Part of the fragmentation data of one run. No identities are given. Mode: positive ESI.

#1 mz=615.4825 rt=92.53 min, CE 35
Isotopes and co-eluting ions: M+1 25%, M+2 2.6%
very strong: m/z 555.623,573.611
medium: m/z 597.651,596.898,355.393,475.304,243.095,541.235

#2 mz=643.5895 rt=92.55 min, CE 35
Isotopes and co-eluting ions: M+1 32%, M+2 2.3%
very strong: m/z 597.269,625.456,611.752
strong: m/z 576.844,634.884,523.556,627.302,498.044,389.184,482.898,584.142,539.072,607.836,493.279,346.725,399.471,324.995,356.085,626.229,469.188,467.217
medium: m/z 593.811,607.093,482.127,614.650,219.077,323.116,407.201

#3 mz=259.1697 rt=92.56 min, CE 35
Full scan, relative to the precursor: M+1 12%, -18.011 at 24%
very strong: m/z 241.226
medium: m/z 156.993

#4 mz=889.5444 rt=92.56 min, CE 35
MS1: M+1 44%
very strong: m/z 611.359
strong: m/z 551.430
medium: m/z 610.458,861.687,550.683
weak: m/z 579.409

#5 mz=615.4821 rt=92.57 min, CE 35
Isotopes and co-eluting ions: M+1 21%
very strong: m/z 555.674
strong: m/z 573.561
medium: m/z 597.365,475.299,243.195
weak: m/z 473.349

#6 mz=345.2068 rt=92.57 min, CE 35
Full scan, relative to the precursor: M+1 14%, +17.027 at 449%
very strong: m/z 303.169
strong: m/z 285.278,243.163,327.307
medium: m/z 247.192,309.274,284.190,261.288,326.305

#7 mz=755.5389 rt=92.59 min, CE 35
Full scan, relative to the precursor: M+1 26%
very strong: m/z 737.469
strong: m/z 483.435,419.388,708.926,695.352,653.634
medium: m/z 605.415,669.496,665.493,593.313,738.726,573.342,609.720,612.122,563.223,384.668,634.662,682.181,434.403,552.674,639.768,719.567,548.556,656.458,475.383,335.115,690.634,714.687

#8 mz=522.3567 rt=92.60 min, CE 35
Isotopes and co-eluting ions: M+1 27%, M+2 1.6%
very strong: m/z 505.487
strong: m/z 504.542,184.102
medium: m/z 185.083

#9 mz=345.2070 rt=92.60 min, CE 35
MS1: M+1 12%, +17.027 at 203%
very strong: m/z 303.146
strong: m/z 285.279,243.173
medium: m/z 327.180,284.320,247.056,261.270,309.293,326.304

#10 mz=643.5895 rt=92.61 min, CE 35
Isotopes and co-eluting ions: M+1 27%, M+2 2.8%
very strong: m/z 625.448,626.261
strong: m/z 618.951,633.994,612.527,372.199,403.217
medium: m/z 583.709,553.244,352.434,565.861,437.660,433.279,599.475,594.004,597.594,415.189,435.488,562.490,539.383,635.151,610.169,277.199,598.328,208.983,190.041,588.341,580.381

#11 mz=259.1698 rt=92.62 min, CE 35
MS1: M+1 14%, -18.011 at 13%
very strong: m/z 241.130
medium: m/z 157.066
weak: m/z 132.972

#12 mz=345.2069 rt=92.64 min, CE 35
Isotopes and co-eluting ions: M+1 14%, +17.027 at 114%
very strong: m/z 303.169
strong: m/z 285.211,243.187
medium: m/z 247.087,327.234,284.208,261.274,309.300

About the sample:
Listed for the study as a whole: Petroselinum crispum, blank sample
Mass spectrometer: LTQ-FT (Thermo Fisher Scientific)
This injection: organism: Petroselinum crispum; cultivar: Paramount; treatment: cultivation shelf grown; tissue: root
Study: LC-MS analysis of parsley
Repository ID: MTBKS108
